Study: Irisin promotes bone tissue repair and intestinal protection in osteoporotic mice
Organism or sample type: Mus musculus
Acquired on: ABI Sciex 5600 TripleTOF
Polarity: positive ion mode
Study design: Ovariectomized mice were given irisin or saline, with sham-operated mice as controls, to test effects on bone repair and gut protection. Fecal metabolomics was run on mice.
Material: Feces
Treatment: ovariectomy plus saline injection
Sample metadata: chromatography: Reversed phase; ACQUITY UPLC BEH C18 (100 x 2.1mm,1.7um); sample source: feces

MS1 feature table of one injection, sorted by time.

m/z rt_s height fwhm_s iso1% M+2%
482.3294 275 7.1e6 5 33 -
471.3099 275 6.2e6 12 33 -
411.3250 275 4.5e6 4 34 -
417.3358 275 1.8e6 12 - -
323.1842 275 1.5e6 11 - -
205.1585 275 9.7e5 19 - -
285.6640 275 8.7e6 27 - -
301.2004 275 3.2e6 5 - -
237.1846 275 2.2e6 7 - -
283.1902 275 2.2e6 5 - -
265.1796 275 1.7e6 12 - -
318.2276 275 1.2e6 5 - -
359.2579 276 5.0e6 5 29 -
341.2475 276 4.9e6 4 22 -
441.3359 276 3.7e6 10 33 -
415.3205 276 1.8e6 18 - -
803.5652 276 1.6e6 5 - -
517.2908 276 1.4e6 5 51 -
505.3515 276 9.6e5 6 - -
419.3265 276 9.4e5 10 - -
459.3466 277 2.3e6 10 34 -
491.3374 277 2.3e6 7 35 -
347.2580 277 2.1e6 5 - -
326.1593 277 1.4e6 9 - -
307.1903 277 1.1e6 25 - -
190.0860 277 9.4e5 5 - -
264.1594 277 9.4e5 8 - -
408.3943 278 2.6e6 6 34 -
487.3417 278 2.5e6 6 30 -
469.3306 278 2.1e6 10 - -
441.2996 278 1.3e6 27 - -
470.3343 278 1.1e6 6 - -
243.6184 278 9.5e5 8 - -
163.0752 278 9.3e5 15 - -
438.3051 279 2.8e6 4 - -
448.7810 279 2.2e6 20 - -
245.1533 279 1.8e6 23 - -
383.3266 280 6.7e6 7 27 -
183.1014 280 3.2e6 7 - -
365.3161 280 2.5e6 9 - -
260.2578 280 2.1e6 5 - -
354.2511 280 1.9e6 8 - -
549.4103 280 1.5e6 5 - -
411.2890 280 1.1e6 9 - -
475.3423 280 1.9e6 4 - -
431.2766 281 1.7e6 5 - -
632.4118 281 1.4e6 21 - -
449.2833 281 1.2e6 15 - -
837.5569 281 1.1e6 3 - -
273.1370 282 3.3e6 20 42 -
456.7675 282 2.7e6 5 55 -
423.2629 282 2.4e6 3 30 -
294.2144 282 1.8e6 5 - -
423.3614 282 1.7e6 5 33 -
157.1222 282 1.6e6 10 - -
264.1316 282 1.1e6 25 - -
256.1541 282 1.0e6 8 - -
429.3369 282 9.1e5 11 - -
274.1567 282 8.9e5 14 - -
353.2472 282 8.5e6 8 - -
290.2686 282 6.6e6 3 13 -
815.5664 282 5.1e6 7 67 -
943.5249 282 4.0e6 5 47 -
224.1279 282 3.2e6 9 - -
429.2612 282 1.6e6 4 - -
424.3053 282 1.5e6 7 - -
457.3666 282 1.4e6 4 - -
439.3564 282 1.3e6 4 - -
430.2942 282 1.3e6 4 - -
335.2367 282 1.1e6 6 - -
301.2156 282 1.0e6 16 - -
406.3525 283 3.2e6 4 25 -
264.1430 283 1.8e6 18 - -
269.2109 283 1.5e6 6 - -
272.1291 283 1.3e6 21 - -
287.2213 283 1.2e6 5 - -
447.7737 283 1.1e6 7 54 -
409.3097 284 3.4e6 6 35 -
496.3420 284 2.5e6 3 - -
443.3478 284 2.5e6 11 31 -
501.2955 284 2.0e6 5 33 -
655.2752 284 1.6e6 3 - -
277.1832 284 1.3e6 4 - -
328.1412 284 1.2e6 3 - -
465.3306 284 1.1e6 4 - -
403.3527 284 2.8e6 4 - -
435.2855 284 2.8e6 8 22 -
354.2415 284 1.2e6 3 - -
426.3209 285 2.3e6 7 - -
235.1692 286 2.7e6 12 19 -
333.2058 286 1.1e6 13 - -
329.2435 286 5.8e6 7 19 -
244.2634 286 3.2e6 3 17 -
254.2478 286 2.6e6 3 - -
411.3579 286 2.5e6 4 - -
198.1487 286 1.5e6 8 - -
151.0752 286 1.0e6 38 - -
232.1331 286 9.2e5 8 - -
373.3050 288 3.4e6 5 19 -
318.2792 288 2.3e6 7 - -
355.2942 288 1.7e6 4 - -
302.1961 289 1.1e6 8 - -
200.2372 290 8.8e6 4 12 -
110.5219 290 1.6e6 10 - -
409.2947 291 8.2e6 4 23 -
425.3050 291 3.4e6 5 30 -
387.2529 291 2.7e6 11 32 -
441.3726 291 2.1e6 4 35 -
423.3611 291 2.0e6 5 35 -
361.2848 291 1.9e6 4 - -
445.3308 291 1.9e6 9 30 -
448.3047 291 1.3e6 5 - -
317.6800 291 1.8e6 7 53 -
305.2107 291 1.7e6 5 - -
275.1641 291 1.3e6 5 - -
289.1795 291 1.0e6 7 - -
480.3141 292 3.6e6 6 29 -
228.1958 292 2.1e6 8 - -
243.6297 293 1.5e6 3 - -
123.0404 293 1.2e6 54 - -
797.4681 293 1.2e6 5 63 -
461.2769 293 4.1e6 6 26 -
362.3055 293 1.5e6 5 - -
256.2632 293 1.2e6 7 - -
405.3109 294 2.3e6 5 25 -
362.2477 294 1.8e6 4 - -
522.4262 294 1.6e6 5 35 -
154.9901 295 5.9e6 86 - -
340.1753 295 2.1e6 5 - -
110.5219 295 1.6e6 14 - -
258.2790 295 1.3e6 5 - -
418.3891 295 1.0e6 3 - -
501.3210 295 9.3e5 8 - -
489.3207 295 5.7e6 8 29 -
94.0454 295 4.3e6 81 - -
214.2529 295 4.0e6 5 - -
82.5376 295 3.0e6 53 - -
113.9638 295 2.9e6 85 - -
316.2845 295 1.8e6 5 - -
288.2896 295 1.5e6 5 - -
279.0931 295 1.4e6 5 - -
439.3204 296 1.0e7 10 33 -
421.3097 296 2.6e6 10 31 -
369.2636 296 1.0e6 8 - -
500.3041 297 5.2e6 5 27 -
361.2583 297 2.2e6 4 - -
464.2828 297 1.9e6 6 35 -
343.2477 297 1.4e6 4 - -
284.6562 297 1.9e6 8 39 -
482.2931 297 1.9e6 5 - -
288.2531 297 1.7e6 5 - -
517.3155 297 1.2e6 6 - -
529.3843 298 1.1e6 7 - -
99.0140 298 9.6e5 10 - -
228.2685 299 9.3e5 7 - -
353.2299 299 5.8e6 6 17 -
239.1640 299 2.5e6 9 - -
378.3111 299 1.8e6 3 - -
426.1933 299 1.7e6 4 - -
385.1669 299 1.7e6 5 - -
205.6141 299 1.6e6 6 - -
369.2038 299 1.5e6 5 - -
348.2740 299 1.0e6 4 - -
385.2219 299 1.0e6 5 - -
408.2825 300 6.6e6 10 12 -
257.1746 300 2.1e6 6 - -
292.6425 300 1.0e6 10 - -
522.3423 301 4.0e6 4 32 -
158.1538 301 2.6e6 11 - -
739.5350 301 1.2e6 5 48 -
382.3313 301 1.1e6 7 - -
265.1509 301 3.7e6 5 30 -
883.6286 301 1.4e6 3 - -
504.2403 301 1.4e6 5 - -
244.6375 301 1.4e6 6 40 -
255.1589 301 1.2e6 8 - -
268.1542 301 1.1e6 7 - -
253.6429 301 1.1e6 5 - -
373.2489 301 8.9e5 3 - -
834.6065 302 1.3e6 4 55 -
447.2500 302 1.3e6 5 - -
799.5714 302 1.2e6 4 72 -
454.3521 302 1.1e6 5 - -
424.3056 303 1.4e6 6 - -
277.1797 303 1.3e6 6 - -
608.3346 304 9.1e6 5 43 35
413.3736 304 7.5e6 4 25 -
367.2267 304 1.2e6 4 - -
431.2771 304 1.2e6 7 - -
708.3877 304 1.1e6 4 - -
179.6460 304 9.9e5 4 - -
439.3561 304 9.6e5 7 - -
118.0652 304 6.0e6 12 - -
319.1902 304 5.7e6 5 17 -
441.2723 304 4.0e6 10 25 -
401.2799 304 3.3e6 12 37 -
169.5324 304 3.2e6 5 - -
119.0730 304 3.0e6 5 - -
385.2372 304 2.6e6 5 31 -
182.5221 304 2.1e6 7 - -
160.5271 304 1.9e6 5 - -
457.2461 304 1.4e6 10 - -
180.0209 304 1.2e6 5 - -
161.5437 304 1.0e6 7 - -
419.2904 305 9.1e6 11 23 6
459.2825 305 7.8e6 5 30 -
168.5133 305 2.2e6 7 - -
141.0100 305 1.6e6 5 - -
485.3257 305 1.6e6 19 32 -
181.0404 305 1.1e6 6 - -
395.0453 305 9.5e5 5 - -
475.2566 306 2.8e6 5 25 -
177.5185 306 1.2e6 6 - -
362.2476 306 6.3e6 4 35 -
347.2792 306 2.8e6 6 18 -
329.2683 306 1.1e6 4 - -
598.3370 307 3.9e6 13 38 -
381.3110 307 2.4e6 5 - -
363.3005 307 1.4e6 4 - -
298.2737 308 3.0e6 4 18 -
437.3369 308 3.3e6 4 32 -
263.2367 309 5.7e6 5 17 -
471.3102 309 4.4e6 11 32 -
801.5861 309 4.2e6 7 56 14
495.3079 309 1.7e6 57 - -
596.3219 309 1.4e6 6 46 -
245.2263 309 1.2e6 5 - -
524.3710 309 1.0e6 39 - -
275.2004 310 4.5e6 9 19 -
289.2161 310 1.9e6 5 - -
207.1377 310 1.7e6 8 - -
513.3187 310 1.6e6 54 30 -
169.1222 310 1.5e6 10 - -
163.1479 310 1.5e6 8 - -
321.2570 310 1.3e6 5 - -
215.1793 310 1.3e6 6 - -
151.0352 310 1.2e6 20 - -
371.1872 310 9.7e5 5 - -
89.3189 310 8.9e5 5 - -
161.1323 310 6.0e6 6 12 -
351.2145 310 3.8e6 5 20 -
135.1167 310 3.7e6 7 - -
175.1481 310 3.3e6 5 - -
189.1636 310 2.2e6 8 - -
125.9862 310 1.8e6 16 - -
243.2107 310 1.7e6 7 - -
229.1949 310 9.6e5 11 - -
182.9851 311 6.8e6 49 - -
167.0127 311 2.8e6 25 - -
346.2587 311 2.6e6 5 - -
595.3741 311 1.5e6 4 - -
141.9585 312 2.0e6 46 - -
433.3310 312 1.1e6 7 - -
286.3104 312 1.8e6 4 - -
99.0138 312 8.9e5 3 - -
425.3374 313 4.1e6 5 29 -
318.3003 313 3.5e6 6 - -
162.0548 313 3.0e6 16 - -
208.0602 313 2.8e6 11 - -
369.2422 313 2.7e6 5 35 -
110.5219 313 1.5e6 8 - -
346.3317 314 9.7e6 3 22 -
433.2816 314 1.5e6 16 - -
482.3301 314 9.9e6 4 31 -
447.3197 314 5.8e6 4 28 11
177.1637 314 4.9e6 5 16 -
450.3213 314 4.4e6 5 31 -
432.3100 314 2.0e6 3 - -
463.2927 314 1.8e6 3 - -
414.2990 314 9.4e5 4 - -
281.2110 314 9.3e5 9 - -
381.3471 315 9.2e5 3 - -
361.2393 315 9.0e5 18 - -
348.2898 316 2.2e6 5 - -
231.1490 316 1.1e6 5 - -
288.2896 316 4.5e6 9 - -
412.2456 316 1.2e6 11 - -
327.2680 316 1.2e6 5 - -
314.0514 316 1.1e6 5 - -
413.2661 316 9.8e5 5 - -
214.2529 317 3.9e6 5 16 -
351.2297 317 1.9e6 5 - -
172.1694 317 1.1e6 7 - -
283.2630 318 2.2e6 6 25 -
110.5218 318 1.8e6 4 - -
409.2949 318 1.4e6 5 - -
407.2908 318 1.0e6 4 - -
401.3380 318 2.2e6 5 - -
395.2942 319 2.5e6 6 30 -
483.3101 319 2.3e6 5 30 -
256.1456 320 3.2e6 10 28 -
264.1319 320 2.4e6 7 28 -
258.6295 320 1.9e6 5 - -
343.3319 320 1.1e6 3 - -
343.2630 320 9.9e5 5 - -
466.3641 320 4.1e6 12 33 -
863.5851 320 3.3e6 5 64 -
460.2652 320 2.7e6 11 - -
520.4106 320 2.0e6 11 32 -
250.6433 320 1.3e6 12 - -
457.2951 322 1.5e6 12 32 -
337.2351 323 6.4e6 5 21 -
109.1013 323 4.3e6 105 - -
282.1700 323 3.3e6 5 24 -
405.3118 323 2.7e6 3 31 -
369.1723 323 2.5e6 5 - -
261.2212 323 2.5e6 5 26 -
123.1169 323 1.9e6 18 - -
197.6166 323 1.9e6 5 - -
353.2092 323 1.8e6 5 - -
360.3107 323 1.4e6 5 - -
137.1324 323 1.0e6 48 - -
352.2093 323 2.1e6 7 - -
110.5219 323 1.5e6 5 - -
243.1414 324 2.4e6 10 - -
282.2790 325 6.4e6 4 20 -
228.2685 325 2.4e6 4 - -
588.3141 325 1.6e6 7 - -
720.5877 325 1.0e6 3 - -
485.2893 325 9.3e5 10 - -
413.3049 325 2.9e6 14 31 -
582.3427 325 2.1e6 5 - -
464.3368 325 1.5e6 7 30 -
207.1743 325 1.3e6 31 - -
285.2423 325 9.7e5 15 - -
425.3049 326 3.4e6 5 26 -
289.1796 326 2.6e6 5 - -
193.1586 326 2.2e6 10 - -
419.2938 326 1.9e6 4 29 -
317.6798 326 1.7e6 5 40 -
275.1642 326 1.2e6 5 - -
99.0140 326 9.6e5 7 - -
387.2892 327 9.3e6 5 29 -
450.4056 327 3.2e6 5 29 -
369.2788 327 2.2e6 5 26 -
179.1066 327 1.2e6 13 - -
325.2738 327 1.1e6 5 - -
351.3370 328 1.7e6 4 - -
110.5219 328 1.5e6 13 - -
317.2685 329 8.3e6 9 18 -
475.3645 329 7.0e6 6 31 -
414.2156 329 6.8e6 5 16 -
449.3488 329 2.6e6 5 27 -
228.1200 329 2.3e6 4 29 -
773.4932 329 2.2e6 3 45 -
236.1061 329 1.7e6 5 - -
339.2682 329 6.1e6 7 24 -
441.3725 329 2.0e6 4 - -
239.1430 329 8.9e5 7 - -
415.3207 330 6.4e6 8 - -
319.2266 330 2.1e6 11 - -
257.1535 330 1.9e6 5 - -
277.6668 330 1.9e6 4 34 -
397.3102 330 1.5e6 13 - -
416.3151 330 1.2e6 3 - -
207.1379 330 1.1e6 7 - -
423.3620 330 9.0e5 8 - -
475.3417 331 2.8e6 5 34 -
369.3479 331 1.9e6 4 - -
321.2423 331 1.9e6 9 25 -
245.1537 331 1.8e6 5 - -
466.3357 331 1.2e6 5 - -
439.3208 331 7.6e6 6 35 -
425.3409 331 3.7e6 6 31 -
242.2842 331 1.7e6 5 - -
429.3364 331 1.3e6 7 - -
318.6880 331 1.1e6 5 - -
377.3198 331 1.0e6 5 - -
443.3520 332 2.4e6 6 31 -
425.2775 332 2.0e6 5 - -
416.3254 332 1.5e6 10 - -
411.3258 332 1.4e6 8 - -
245.7331 332 1.1e6 8 - -
405.2637 333 3.4e6 6 26 -
303.2318 333 2.0e6 8 - -
471.3468 333 1.5e6 7 - -
256.2634 333 1.3e6 6 - -
365.3527 333 1.1e6 4 - -
453.3365 333 1.1e6 5 - -
245.1747 333 1.6e6 5 - -
503.3367 334 1.3e6 5 36 -
309.2574 335 8.3e6 5 27 -
429.2401 335 6.3e6 4 26 -
598.3369 335 5.9e6 4 35 -
647.5088 335 5.0e6 12 44 -
408.3108 335 4.8e6 5 25 -
256.1456 335 4.7e6 12 33 -
798.5865 335 4.2e6 3 63 -
803.5425 335 4.2e6 3 52 17
337.2526 335 4.1e6 5 24 -
781.5607 335 3.6e6 4 - -
487.3415 335 3.4e6 5 38 -
410.2576 335 3.3e6 4 72 -
255.1265 335 3.0e6 7 35 -
265.1509 335 3.0e6 5 31 -
276.6590 335 2.9e6 7 29 -
669.4910 335 2.4e6 5 40 -
605.3957 335 2.3e6 3 104 -
145.1010 335 2.3e6 7 - -
435.3215 335 2.2e6 13 31 -
